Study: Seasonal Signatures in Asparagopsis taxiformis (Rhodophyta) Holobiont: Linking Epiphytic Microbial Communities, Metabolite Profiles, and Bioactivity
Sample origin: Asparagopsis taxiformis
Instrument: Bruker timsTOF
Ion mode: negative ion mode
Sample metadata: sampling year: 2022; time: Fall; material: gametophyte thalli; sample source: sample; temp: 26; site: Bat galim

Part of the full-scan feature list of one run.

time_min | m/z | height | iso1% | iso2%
0.17 | 156.943 | 1.4e3 | - | -
0.33 | 162.960 | 1.4e3 | - | -
0.47 | 377.603 | 3.4e3 | - | -
0.52 | 412.733 | 3.7e3 | - | -
0.52 | 268.828 | 3.2e3 | - | -
0.58 | 327.764 | 3.4e3 | - | -
0.58 | 255.233 | 1.5e3 | - | -
0.65 | 342.675 | 2.9e3 | - | -
0.65 | 440.646 | 2.3e3 | - | -
0.65 | 186.899 | 1.9e3 | - | -
0.65 | 344.674 | 1.9e3 | - | -
0.65 | 392.660 | 1.2e3 | - | -
0.67 | 337.741 | 2.1e3 | - | -
0.67 | 469.580 | 2.0e3 | - | -
0.67 | 299.876 | 1.9e3 | - | -
0.70 | 340.677 | 1.7e3 | - | -
0.72 | 388.663 | 3.7e3 | - | -
0.72 | 378.708 | 2.0e3 | - | -
0.72 | 517.565 | 1.7e3 | - | -
0.72 | 515.568 | 1.6e3 | - | -
0.72 | 426.694 | 1.5e3 | - | -
0.72 | 227.831 | 1.4e3 | - | -
0.72 | 359.822 | 1.4e3 | - | -
0.74 | 448.645 | 1.7e3 | - | -
0.76 | 166.898 | 1.7e3 | - | -
0.79 | 444.644 | 1.9e3 | - | -
0.87 | 298.740 | 1.7e3 | - | -
0.87 | 184.883 | 1.4e3 | - | -
0.87 | 520.590 | 1.3e3 | - | -
0.89 | 390.734 | 2.4e3 | - | -
0.89 | 332.729 | 1.9e3 | - | -
0.96 | 142.917 | 1.2e3 | - | -
0.99 | 334.726 | 1.6e3 | - | -
1.06 | 286.740 | 1.2e3 | - | -
1.10 | 201.026 | 3.7e3 | - | -
1.15 | 140.920 | 1.2e3 | - | -
1.17 | 198.840 | 1.4e3 | - | -
1.44 | 142.917 | 1.4e3 | - | -
1.61 | 360.820 | 2.1e3 | - | -
1.66 | 294.904 | 1.3e3 | - | -
1.68 | 358.821 | 1.1e3 | - | -
1.80 | 178.845 | 1.4e3 | - | -
1.80 | 174.993 | 1.2e3 | - | -
1.82 | 226.833 | 1.3e3 | - | -
1.83 | 220.829 | 1.1e3 | - | -
1.87 | 156.944 | 1.3e3 | - | -
1.95 | 294.904 | 1.3e3 | - | -
1.99 | 306.830 | 1.4e3 | - | -
1.99 | 178.844 | 1.2e3 | - | -
2.04 | 304.832 | 1.5e3 | - | -
2.26 | 230.811 | 1.6e3 | - | -
2.26 | 142.917 | 1.4e3 | - | -
2.28 | 202.867 | 2.6e3 | - | -
2.28 | 228.813 | 1.4e3 | - | -
2.30 | 394.851 | 1.4e3 | - | -
2.31 | 206.862 | 1.9e3 | - | -
2.35 | 306.829 | 1.4e3 | - | -
2.42 | 276.819 | 1.2e3 | - | -
2.45 | 178.845 | 1.5e3 | - | -
2.47 | 228.833 | 1.2e3 | - | -
2.54 | 180.843 | 1.5e3 | - | -
2.67 | 220.830 | 1.4e3 | - | -
2.74 | 178.844 | 1.5e3 | - | -
2.85 | 162.902 | 1.3e3 | - | -
3.07 | 400.869 | 1.3e3 | - | -
3.15 | 100.986 | 1.3e3 | - | -
3.26 | 230.871 | 1.6e3 | - | -
3.26 | 220.829 | 1.2e3 | - | -
3.29 | 180.842 | 1.2e3 | - | -
3.31 | 252.810 | 2.3e3 | - | -
3.43 | 254.750 | 1.2e3 | - | -
3.45 | 178.844 | 1.3e3 | - | -
3.51 | 162.901 | 1.2e3 | - | -
3.60 | 222.915 | 3.1e3 | - | -
3.63 | 194.876 | 2.7e3 | - | -
3.63 | 192.879 | 2.2e3 | - | -
3.65 | 140.920 | 1.4e3 | - | -
3.67 | 196.873 | 1.6e3 | - | -
3.72 | 244.828 | 1.4e3 | - | -
3.75 | 328.880 | 2.4e3 | - | -
3.77 | 100.986 | 1.3e3 | - | -
3.86 | 226.834 | 1.2e3 | - | -
3.87 | 254.750 | 1.7e3 | - | -
3.91 | 275.824 | 1.6e3 | - | -
3.91 | 140.978 | 1.2e3 | - | -
3.93 | 248.756 | 1.7e3 | - | -
3.94 | 394.851 | 2.1e3 | - | -
3.96 | 164.899 | 1.5e3 | - | -
4.08 | 290.848 | 1.3e3 | - | -
4.11 | 288.887 | 1.3e3 | - | -
4.17 | 240.824 | 3.1e3 | - | -
4.18 | 236.828 | 2.3e3 | - | -
4.18 | 162.960 | 1.4e3 | - | -
4.18 | 114.896 | 1.3e3 | - | -
4.18 | 156.943 | 1.3e3 | - | -
4.20 | 396.813 | 1.2e3 | - | -
4.23 | 434.844 | 1.2e3 | - | -
4.29 | 420.188 | 3.0e3 | - | -
4.29 | 530.591 | 1.6e3 | - | -
4.32 | 534.588 | 3.2e3 | - | -
